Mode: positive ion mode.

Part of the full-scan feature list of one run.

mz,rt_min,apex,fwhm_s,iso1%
680.144,15.21,2.0e1,5,-
122.964,15.21,1.7e1,9,-
633.619,15.21,1.5e1,6,-
115.967,15.22,6.5e1,44,-
449.270,15.22,3.4e1,3,-
602.563,15.22,2.1e1,4,-
256.919,15.22,1.6e1,6,-
640.594,15.22,1.5e1,7,-
163.993,15.23,5.2e1,39,-
471.332,15.23,4.4e1,7,-
505.247,15.23,3.6e1,4,-
568.578,15.23,3.1e1,4,-
526.535,15.23,2.9e1,11,-
588.546,15.23,2.7e1,12,-
482.465,15.23,1.9e1,5,-
128.957,15.23,1.7e1,10,-
158.966,15.24,4.2e1,13,-
548.517,15.24,4.0e1,18,-
522.501,15.24,3.5e1,18,-
110.520,15.24,3.0e1,40,-
590.574,15.24,2.9e1,4,-
577.554,15.24,1.4e1,5,-
524.522,15.25,3.7e1,11,-
300.977,15.25,3.5e1,13,-
146.979,15.25,3.0e1,4,-
538.197,15.25,2.8e1,7,-
137.966,15.25,2.5e1,26,-
506.470,15.25,2.0e1,10,-
125.977,15.25,1.7e1,4,-
633.641,15.25,1.6e1,5,-
154.995,15.26,2.8e1,8,-
610.625,15.26,2.3e1,5,-
413.278,15.26,2.1e1,4,-
602.573,15.26,2.1e1,3,-
167.988,15.26,2.8e1,3,-
624.633,15.26,2.5e1,7,-
646.637,15.26,1.8e1,8,-
506.255,15.26,1.8e1,6,-
564.542,15.27,3.8e1,8,-
494.472,15.27,3.4e1,5,-
591.265,15.27,2.7e1,5,-
449.261,15.27,2.3e1,5,-
531.275,15.27,2.2e1,7,-
650.666,15.27,2.0e1,4,-
207.019,15.27,1.7e1,4,-
140.962,15.28,4.0e1,10,-
510.501,15.28,3.7e1,19,-
620.611,15.28,3.1e1,12,-
546.502,15.28,2.7e1,6,-
428.301,15.28,2.1e1,3,-
313.904,15.28,1.9e1,4,-
664.658,15.28,1.8e1,4,-
154.969,15.29,2.3e1,9,-
579.555,15.29,2.0e1,5,-
282.908,15.29,1.9e1,8,-
616.598,15.29,1.7e1,4,-
594.598,15.30,3.7e1,11,-
494.805,15.30,2.9e1,12,-
551.534,15.30,2.4e1,4,-
472.336,15.30,2.3e1,3,-
427.303,15.31,6.1e1,5,-
453.785,15.31,4.2e1,23,-
592.575,15.31,3.4e1,4,-
112.971,15.31,2.7e1,7,-
559.381,15.31,2.2e1,4,-
532.491,15.31,2.0e1,6,-
676.678,15.31,1.7e1,6,-
991.532,15.31,1.5e1,4,-
618.598,15.31,3.0e1,8,-
715.198,15.31,2.1e1,9,-
593.590,15.31,1.8e1,5,-
558.510,15.31,1.6e1,5,-
603.566,15.31,1.6e1,8,-
529.252,15.32,3.2e1,15,-
494.819,15.32,2.6e1,4,-
371.101,15.33,5.5e1,4,-
138.982,15.33,4.7e1,5,-
591.581,15.33,2.1e1,4,-
623.625,15.33,2.0e1,11,-
569.202,15.33,1.9e1,4,-
522.504,15.34,3.9e1,7,-
158.961,15.34,3.6e1,5,-
508.487,15.34,3.4e1,16,-
287.895,15.34,2.7e1,3,-
512.526,15.34,2.4e1,12,-
484.488,15.34,2.0e1,10,-
583.611,15.34,1.8e1,4,-
551.548,15.34,1.7e1,4,-
595.608,15.34,1.6e1,3,-
639.142,15.34,1.6e1,7,-
178.995,15.34,1.5e1,10,-
273.171,15.34,1.4e1,5,-
142.991,15.35,4.1e1,9,-
606.597,15.35,3.2e1,16,-
560.515,15.35,3.0e1,5,-
538.188,15.35,2.2e1,3,-
600.551,15.35,2.1e1,11,-
662.657,15.35,1.9e1,10,-
649.640,15.35,1.8e1,4,-
272.893,15.35,1.6e1,5,-
